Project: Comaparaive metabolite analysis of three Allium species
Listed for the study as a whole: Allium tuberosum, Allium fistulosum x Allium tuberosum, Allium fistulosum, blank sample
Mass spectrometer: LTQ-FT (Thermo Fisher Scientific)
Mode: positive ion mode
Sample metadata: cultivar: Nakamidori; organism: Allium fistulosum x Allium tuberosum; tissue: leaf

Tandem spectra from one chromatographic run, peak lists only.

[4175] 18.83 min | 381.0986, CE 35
- large [above 10% of base peak]: 209.004, 251.043, 252.131, 306.136
- small [below 10%]: 177.148, 178.055, 210.046, 235.020, 305.033, 362.996

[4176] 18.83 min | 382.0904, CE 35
- large [above 10% of base peak]: 211.091, 251.014, 252.066, 253.044, 307.031
- small [below 10%]: 236.022

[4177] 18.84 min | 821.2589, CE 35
- large [above 10% of base peak]: 433.989, 435.041, 442.117, 658.729, 738.380, 779.891, 784.312, 785.063, 788.747, 802.806

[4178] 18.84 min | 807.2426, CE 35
- large [above 10% of base peak]: 423.132, 447.109, 644.280, 644.959, 646.465, 677.841, 702.393, 707.805, 735.403, 770.079

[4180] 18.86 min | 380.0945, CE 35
- large [above 10% of base peak]: 209.027, 251.015
- small [below 10%]: 177.088, 234.012, 305.028

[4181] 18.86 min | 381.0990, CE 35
- large [above 10% of base peak]: 208.959, 251.041, 252.072, 306.019
- small [below 10%]: 177.065, 210.076, 235.097, 305.249, 363.168

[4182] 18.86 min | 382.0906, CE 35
- large [above 10% of base peak]: 211.092, 251.063, 252.149, 253.078, 307.039
- small [below 10%]: 177.162, 209.042, 235.947

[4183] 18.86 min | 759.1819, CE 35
- large [above 10% of base peak]: 380.037
- small [below 10%]: 251.039

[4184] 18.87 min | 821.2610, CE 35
- large [above 10% of base peak]: 434.057, 435.148, 440.122, 441.887, 692.013, 779.994, 784.732, 788.413, 789.343, 802.687

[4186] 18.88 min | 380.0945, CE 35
- large [above 10% of base peak]: 208.980, 251.034, 305.020
- small [below 10%]: 177.113, 233.935

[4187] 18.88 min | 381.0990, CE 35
- large [above 10% of base peak]: 208.960, 251.012, 251.991, 306.056
- small [below 10%]: 176.962, 210.040, 235.068, 305.104, 363.074

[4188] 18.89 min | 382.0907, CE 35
- large [above 10% of base peak]: 211.058, 252.900, 306.900
- small [below 10%]: 235.983, 251.068

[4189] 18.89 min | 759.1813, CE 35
- large [above 10% of base peak]: 380.116
- small [below 10%]: 251.168

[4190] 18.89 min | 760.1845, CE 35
- large [above 10% of base peak]: 251.170, 281.322, 380.421, 381.117, 598.324, 606.939, 714.504, 739.470, 741.902, 743.695

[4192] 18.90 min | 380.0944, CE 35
- large [above 10% of base peak]: 209.070, 251.035, 305.055
- small [below 10%]: 177.129, 233.989

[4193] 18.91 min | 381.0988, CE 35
- large [above 10% of base peak]: 208.984, 251.009, 251.979, 306.063
- small [below 10%]: 177.083, 210.006, 233.901, 234.938, 305.022, 363.067

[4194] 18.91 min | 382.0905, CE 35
- large [above 10% of base peak]: 211.051, 251.043, 252.163, 253.024, 307.096
- small [below 10%]: 236.015, 306.262

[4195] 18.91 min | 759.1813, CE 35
- large [above 10% of base peak]: 380.054
- small [below 10%]: 251.037

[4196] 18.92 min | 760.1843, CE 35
- large [above 10% of base peak]: 282.345, 380.261, 381.071, 432.180, 464.340, 519.200, 553.197, 581.423, 631.085, 698.665

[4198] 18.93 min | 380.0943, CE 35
- large [above 10% of base peak]: 209.035, 250.989, 304.998
- small [below 10%]: 177.143, 233.938

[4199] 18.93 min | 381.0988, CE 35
- large [above 10% of base peak]: 251.028, 252.018, 306.023
- small [below 10%]: 176.948, 177.973, 208.968, 210.036, 235.031, 305.070, 363.085

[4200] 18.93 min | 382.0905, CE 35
- large [above 10% of base peak]: 210.971, 251.020, 252.133, 253.017, 307.120
- small [below 10%]: 177.080, 208.982, 210.016, 236.059, 306.130

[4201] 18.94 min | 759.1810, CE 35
- large [above 10% of base peak]: 380.013
- small [below 10%]: 251.095, 305.086

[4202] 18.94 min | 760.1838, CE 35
- large [above 10% of base peak]: 251.122, 281.214, 281.992, 344.243, 380.074, 381.117, 631.122, 647.052, 693.270, 742.191

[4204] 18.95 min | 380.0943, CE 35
- large [above 10% of base peak]: 209.069, 251.042, 305.027
- small [below 10%]: 177.098, 233.969

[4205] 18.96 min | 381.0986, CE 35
- large [above 10% of base peak]: 208.957, 251.015, 252.019, 306.125
- small [below 10%]: 177.000, 209.983, 235.022, 305.190, 363.088

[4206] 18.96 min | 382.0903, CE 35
- large [above 10% of base peak]: 210.967, 251.046, 252.265, 253.031, 307.042
- small [below 10%]: 143.183, 177.144, 236.071, 306.266

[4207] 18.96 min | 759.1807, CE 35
- large [above 10% of base peak]: 251.135, 380.022

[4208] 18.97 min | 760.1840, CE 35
- large [above 10% of base peak]: 330.172, 361.216, 380.120, 381.016, 550.045, 568.552, 581.427, 587.945, 715.395, 741.782

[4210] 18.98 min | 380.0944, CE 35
- large [above 10% of base peak]: 208.957, 250.993, 305.096
- small [below 10%]: 177.075, 234.029

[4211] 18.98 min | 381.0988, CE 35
- large [above 10% of base peak]: 209.008, 251.084, 252.105, 306.062
- small [below 10%]: 177.142, 210.070, 233.958, 234.998, 313.044, 363.126

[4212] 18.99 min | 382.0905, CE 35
- large [above 10% of base peak]: 211.061, 251.076, 252.153, 253.030, 307.086
- small [below 10%]: 177.155, 208.983, 235.912, 306.247

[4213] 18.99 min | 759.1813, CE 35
- large [above 10% of base peak]: 380.048
- small [below 10%]: 251.161, 403.138, 740.871

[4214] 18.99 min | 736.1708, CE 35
- large [above 10% of base peak]: 373.151, 485.673, 513.243, 618.074, 658.533, 680.777, 700.415, 715.729, 718.244, 722.445

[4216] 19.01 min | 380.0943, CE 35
- large [above 10% of base peak]: 209.004, 250.981, 305.078
- small [below 10%]: 177.129, 234.006

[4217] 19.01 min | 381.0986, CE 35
- large [above 10% of base peak]: 208.999, 251.100, 252.064, 306.163
- small [below 10%]: 177.098, 210.066, 235.028, 305.032, 313.042, 363.094

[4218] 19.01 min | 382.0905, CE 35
- large [above 10% of base peak]: 210.999, 251.096, 252.094, 253.034, 307.114
- small [below 10%]: 177.051, 235.956, 306.234, 313.915

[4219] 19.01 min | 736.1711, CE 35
- large [above 10% of base peak]: 407.205, 413.471, 432.121, 573.064, 664.478, 674.238, 690.071, 711.256, 718.123, 722.523

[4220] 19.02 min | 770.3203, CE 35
- large [above 10% of base peak]: 497.592, 555.122, 560.296, 578.309, 589.974, 594.047, 608.156, 734.323, 748.931, 752.082

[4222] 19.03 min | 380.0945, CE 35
- large [above 10% of base peak]: 208.996, 251.019, 305.049
- small [below 10%]: 177.074, 233.962, 311.981

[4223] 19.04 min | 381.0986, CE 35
- large [above 10% of base peak]: 208.986, 251.070, 252.056, 306.043
- small [below 10%]: 177.177, 210.092, 234.993, 305.189, 313.017

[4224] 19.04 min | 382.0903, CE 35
- large [above 10% of base peak]: 210.952, 250.962, 252.006, 252.982, 306.988
- small [below 10%]: 177.033, 236.057, 306.184, 313.903

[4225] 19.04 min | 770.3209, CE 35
- large [above 10% of base peak]: 413.346, 414.423, 504.575, 543.256, 593.882, 607.692, 608.376, 724.077, 736.679, 752.122

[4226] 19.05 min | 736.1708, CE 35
- large [above 10% of base peak]: 418.125, 553.149, 559.019, 562.159, 573.651, 589.262, 626.902, 679.702, 717.149, 718.198

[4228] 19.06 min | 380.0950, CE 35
- large [above 10% of base peak]: 209.004, 251.006, 305.012, 311.933
- small [below 10%]: 177.135, 233.891

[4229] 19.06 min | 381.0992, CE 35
- large [above 10% of base peak]: 209.013, 251.063, 252.075, 306.085, 312.966
- small [below 10%]: 177.131, 210.076, 234.943, 305.094, 311.938

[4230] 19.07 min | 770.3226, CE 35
- large [above 10% of base peak]: 414.328, 495.925, 593.922, 655.163, 669.340, 706.130, 712.987, 732.720, 747.125, 752.085

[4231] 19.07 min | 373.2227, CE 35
- large [above 10% of base peak]: 175.133, 193.215, 211.112
- small [below 10%]: 155.116

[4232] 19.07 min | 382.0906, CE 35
- large [above 10% of base peak]: 211.061, 251.094, 252.192, 253.056, 307.081, 313.979
- small [below 10%]: 209.000, 236.023, 364.020

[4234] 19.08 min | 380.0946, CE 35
- large [above 10% of base peak]: 209.019, 251.034, 305.047, 311.967
- small [below 10%]: 177.129, 233.935

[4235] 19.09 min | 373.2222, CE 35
- large [above 10% of base peak]: 193.109, 211.225
- small [below 10%]: 155.026, 355.080

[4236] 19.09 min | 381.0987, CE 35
- large [above 10% of base peak]: 209.009, 251.046, 252.040, 306.065, 312.993
- small [below 10%]: 177.092, 210.060, 235.069, 311.947, 362.984

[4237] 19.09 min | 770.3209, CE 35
- large [above 10% of base peak]: 413.320, 414.229, 456.348, 497.582, 594.095, 608.174, 624.917, 654.440, 752.171, 754.798

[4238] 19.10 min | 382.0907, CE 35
- large [above 10% of base peak]: 211.040, 251.063, 252.148, 253.031, 307.109, 313.904
- small [below 10%]: 177.127, 236.042, 306.181

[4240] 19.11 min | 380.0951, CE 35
- large [above 10% of base peak]: 209.034, 251.021, 312.037
- small [below 10%]: 177.139, 234.047, 305.002

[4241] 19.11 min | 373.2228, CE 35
- large [above 10% of base peak]: 193.101, 211.210
- small [below 10%]: 175.213, 311.127, 355.038

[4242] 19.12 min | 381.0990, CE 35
- large [above 10% of base peak]: 209.023, 251.068, 252.039, 306.011, 313.005
- small [below 10%]: 177.051, 210.030, 233.913, 305.081, 312.024

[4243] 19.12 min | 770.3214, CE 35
- large [above 10% of base peak]: 477.728, 566.373, 594.044, 608.255, 662.438, 722.117, 734.096, 744.112, 751.993, 754.497

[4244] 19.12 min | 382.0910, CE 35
- large [above 10% of base peak]: 210.976, 251.046, 252.143, 253.030, 307.010, 313.938
- small [below 10%]: 179.015, 236.069, 306.177, 364.096

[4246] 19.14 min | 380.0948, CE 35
- large [above 10% of base peak]: 208.964, 250.983, 305.125, 312.022
- small [below 10%]: 177.130, 233.960

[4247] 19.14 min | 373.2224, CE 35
- large [above 10% of base peak]: 193.162, 211.174, 310.999, 355.015
- small [below 10%]: 135.171, 313.221, 357.143

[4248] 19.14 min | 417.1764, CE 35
- large [above 10% of base peak]: 273.075, 309.158, 328.953, 343.044, 373.080, 386.975, 399.035, 401.105, 402.028, 403.126

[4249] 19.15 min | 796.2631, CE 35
- large [above 10% of base peak]: 437.864, 512.250, 595.567, 604.161, 605.454, 615.912, 623.946, 634.073, 733.707, 752.277

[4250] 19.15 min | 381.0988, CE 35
- large [above 10% of base peak]: 209.038, 250.988, 252.003, 306.064, 312.130, 313.091
- small [below 10%]: 177.033, 210.073, 305.004, 362.980

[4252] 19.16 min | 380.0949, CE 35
- large [above 10% of base peak]: 209.001, 251.069, 311.940
- small [below 10%]: 177.077, 233.971, 305.101

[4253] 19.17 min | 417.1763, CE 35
- large [above 10% of base peak]: 238.909, 309.168, 329.099, 371.370, 387.062, 388.967, 399.281, 401.085, 402.009, 405.492

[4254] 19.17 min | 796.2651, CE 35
- large [above 10% of base peak]: 340.105, 513.233, 623.209, 624.246, 649.902, 705.480, 707.588, 756.026, 774.605, 778.159

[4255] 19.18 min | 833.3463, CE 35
- large [above 10% of base peak]: 416.276, 560.935, 694.812, 702.214, 704.698, 745.098, 759.193, 814.701, 815.414, 825.240

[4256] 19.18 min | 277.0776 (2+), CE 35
- large [above 10% of base peak]: 159.146, 187.978, 207.012, 211.085, 217.150, 233.048, 235.139, 249.137, 259.078, 260.163

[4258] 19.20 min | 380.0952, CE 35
- large [above 10% of base peak]: 208.999, 251.011, 311.961
- small [below 10%]: 177.092, 234.152, 305.020

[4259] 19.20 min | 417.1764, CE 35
- large [above 10% of base peak]: 309.042, 315.145, 329.179, 356.962, 373.122, 398.342, 399.132, 400.194, 401.029, 401.947

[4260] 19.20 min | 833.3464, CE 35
- large [above 10% of base peak]: 355.862, 476.989, 622.034, 641.224, 680.900, 686.229, 796.479, 809.298, 814.974, 816.241

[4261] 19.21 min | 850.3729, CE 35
- large [above 10% of base peak]: 434.128, 641.979, 688.295, 832.174
- small [below 10%]: 471.087, 526.333, 632.542, 660.084, 805.833, 813.921

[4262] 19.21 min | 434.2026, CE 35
- large [above 10% of base peak]: 129.031, 147.095, 164.008, 253.820, 255.120, 272.850, 308.291, 308.980, 416.667
- small [below 10%]: 175.203

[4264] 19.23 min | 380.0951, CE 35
- large [above 10% of base peak]: 208.998, 251.091, 305.006, 312.022
- small [below 10%]: 177.001, 234.017, 362.013

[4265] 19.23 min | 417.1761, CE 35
- large [above 10% of base peak]: 172.188, 173.069, 255.239, 301.021, 329.114, 345.781, 357.099, 399.295, 400.992, 401.806

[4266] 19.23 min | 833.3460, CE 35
- large [above 10% of base peak]: 315.200, 485.022, 702.269, 703.817, 759.208, 759.810, 789.483, 790.659, 797.050, 815.076

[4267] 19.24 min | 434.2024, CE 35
- large [above 10% of base peak]: 129.138, 164.016, 164.960, 254.159, 255.018, 272.938, 308.278, 309.001, 416.327, 417.001

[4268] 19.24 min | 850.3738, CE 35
- large [above 10% of base peak]: 359.737, 434.020, 494.162, 525.961, 599.063, 603.491, 688.163, 807.424, 832.117
- small [below 10%]: 768.179

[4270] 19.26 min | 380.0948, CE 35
- large [above 10% of base peak]: 209.074, 250.996, 305.079, 311.951
- small [below 10%]: 177.092, 234.021

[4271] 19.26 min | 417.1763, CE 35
- large [above 10% of base peak]: 254.956, 260.238, 314.345, 317.914, 328.991, 357.006, 371.207, 375.099, 396.159, 400.899

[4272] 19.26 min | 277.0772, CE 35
- large [above 10% of base peak]: 206.977, 209.146, 216.836, 231.032, 233.030, 235.185, 249.144, 259.053, 260.179, 262.204

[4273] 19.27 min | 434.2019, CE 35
- large [above 10% of base peak]: 289.139, 321.112, 359.971, 361.102, 391.179, 392.077, 393.058, 402.061, 406.901, 416.290

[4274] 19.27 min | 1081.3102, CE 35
- large [above 10% of base peak]: 935.068, 960.312, 1031.506
- small [below 10%]: 325.384, 774.984, 805.360, 821.783

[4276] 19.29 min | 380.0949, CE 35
- large [above 10% of base peak]: 251.065, 305.109, 311.893
- small [below 10%]: 177.073, 209.007, 233.962, 362.052

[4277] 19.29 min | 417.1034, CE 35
- large [above 10% of base peak]: 152.112, 170.166, 255.146, 344.114, 371.199, 389.051, 398.382, 399.179, 400.902, 401.996

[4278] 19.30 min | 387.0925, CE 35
- large [above 10% of base peak]: 225.153, 339.035, 340.060, 350.907, 354.009, 356.016, 368.300, 368.924, 370.988, 371.971

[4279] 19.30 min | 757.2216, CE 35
- large [above 10% of base peak]: 287.171, 415.114, 433.309, 449.230, 491.026, 594.581, 595.239, 610.924, 739.130
- small [below 10%]: 577.273

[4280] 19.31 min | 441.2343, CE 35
- large [above 10% of base peak]: 397.089, 404.995, 422.957
- small [below 10%]: 205.186, 279.034, 309.066, 424.031

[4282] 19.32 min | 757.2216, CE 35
- large [above 10% of base peak]: 287.138, 433.088, 449.127, 491.193, 594.525, 595.215, 610.882
- small [below 10%]: 329.000, 415.103, 577.199

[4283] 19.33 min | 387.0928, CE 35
- large [above 10% of base peak]: 225.151, 339.004, 339.970, 350.910, 354.016, 355.960, 368.259, 368.881, 371.351, 372.016

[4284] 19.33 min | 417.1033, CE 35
- large [above 10% of base peak]: 134.087, 170.188, 209.187, 254.906, 328.669, 373.099, 383.994, 398.272, 399.302, 407.308

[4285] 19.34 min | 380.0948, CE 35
- large [above 10% of base peak]: 251.032, 311.917
- small [below 10%]: 177.142, 208.986, 217.096, 233.982, 305.050

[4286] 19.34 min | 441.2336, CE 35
- large [above 10% of base peak]: 397.034, 405.066, 422.953
- small [below 10%]: 279.254, 365.249, 424.082

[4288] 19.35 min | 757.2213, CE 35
- large [above 10% of base peak]: 287.099, 415.174, 433.216, 449.090, 491.179, 577.178, 595.030, 610.940
- small [below 10%]: 329.067, 397.125

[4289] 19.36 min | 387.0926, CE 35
- large [above 10% of base peak]: 177.137, 225.184, 339.028, 339.973, 350.988, 353.981, 355.388, 356.059, 368.792, 371.980

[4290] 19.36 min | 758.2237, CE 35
- large [above 10% of base peak]: 280.956, 287.047, 288.138, 416.000, 434.298, 449.085, 450.153, 595.068, 596.168, 611.515

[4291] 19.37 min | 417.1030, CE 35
- large [above 10% of base peak]: 207.003, 235.273, 254.831, 301.952, 359.213, 384.258, 399.185, 399.946, 401.238, 401.952

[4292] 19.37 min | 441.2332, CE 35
- large [above 10% of base peak]: 397.127, 404.967, 422.897
- small [below 10%]: 279.200, 308.911, 339.070, 365.072, 395.061, 423.964

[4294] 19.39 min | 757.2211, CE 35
- large [above 10% of base peak]: 287.193, 415.134, 433.274, 449.073, 491.155, 577.324, 594.589, 595.227, 610.904
- small [below 10%]: 593.043

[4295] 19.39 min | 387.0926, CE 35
- large [above 10% of base peak]: 207.206, 225.102, 339.937, 350.995, 353.984, 355.779, 368.968, 371.260, 371.956
- small [below 10%]: 267.236

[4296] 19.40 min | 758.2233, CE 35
- large [above 10% of base peak]: 281.104, 287.203, 288.047, 415.221, 449.090, 450.200, 595.039, 596.215, 612.083, 739.789

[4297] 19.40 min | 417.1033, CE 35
- large [above 10% of base peak]: 225.264, 297.210, 301.182, 327.828, 328.970, 346.931, 359.096, 398.202, 399.228, 402.086

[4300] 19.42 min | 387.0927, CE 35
- large [above 10% of base peak]: 207.126, 225.131, 333.128, 351.044, 353.964, 355.884, 368.450, 369.104, 372.051
- small [below 10%]: 267.091

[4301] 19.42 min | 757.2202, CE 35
- large [above 10% of base peak]: 287.163, 397.109, 415.018, 433.204, 449.187, 595.093, 610.612, 611.227, 738.662
- small [below 10%]: 491.040

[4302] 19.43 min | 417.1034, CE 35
- large [above 10% of base peak]: 170.120, 176.998, 341.420, 359.239, 385.869, 387.026, 388.250, 389.148, 398.335, 399.266

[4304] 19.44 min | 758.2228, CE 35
- large [above 10% of base peak]: 280.972, 287.069, 341.053, 414.937, 449.154, 450.238, 492.342, 503.112, 578.342, 596.154

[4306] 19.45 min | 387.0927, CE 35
- large [above 10% of base peak]: 207.178, 225.085, 333.233, 351.075, 369.125
- small [below 10%]: 123.167, 177.112, 372.057

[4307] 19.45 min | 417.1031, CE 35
- large [above 10% of base peak]: 265.188, 297.101, 327.140, 358.993, 398.940
- small [below 10%]: 176.996, 356.244, 356.869, 384.340, 394.894

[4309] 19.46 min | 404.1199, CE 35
- large [above 10% of base peak]: 229.967, 277.082, 289.965, 291.015, 330.209, 331.068, 362.332, 376.034, 376.878, 386.009

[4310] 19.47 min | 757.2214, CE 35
- large [above 10% of base peak]: 287.059, 415.141, 449.109, 534.634, 594.784, 595.411, 610.923, 641.277, 642.275, 738.808

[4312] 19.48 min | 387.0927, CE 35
- large [above 10% of base peak]: 177.112, 207.117, 225.094, 333.181, 351.063, 369.058
- small [below 10%]: 123.148, 354.055, 367.949, 371.828

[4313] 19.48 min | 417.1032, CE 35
- large [above 10% of base peak]: 147.103, 207.205, 304.321, 345.341, 359.120, 376.455, 387.257, 389.013, 399.458, 401.956

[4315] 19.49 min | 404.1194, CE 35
- large [above 10% of base peak]: 177.143, 289.987, 291.041, 330.130, 331.082, 362.189, 386.810
- small [below 10%]: 361.269, 368.109, 376.149

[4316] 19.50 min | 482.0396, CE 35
- large [above 10% of base peak]: 319.164, 379.070, 423.124, 435.932, 440.368, 441.074, 445.930, 463.430, 464.096
- small [below 10%]: 417.998

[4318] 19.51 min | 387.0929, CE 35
- large [above 10% of base peak]: 207.208, 225.137, 351.073, 369.094, 371.825
- small [below 10%]: 177.164, 333.177, 354.023

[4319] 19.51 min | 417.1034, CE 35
- large [above 10% of base peak]: 206.052, 223.227, 269.288, 314.870, 356.719, 359.157, 377.710, 387.283, 399.253, 401.977

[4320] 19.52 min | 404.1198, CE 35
- large [above 10% of base peak]: 177.153, 290.116, 290.980, 329.188, 329.987, 331.099, 362.104, 375.972, 376.887, 386.180
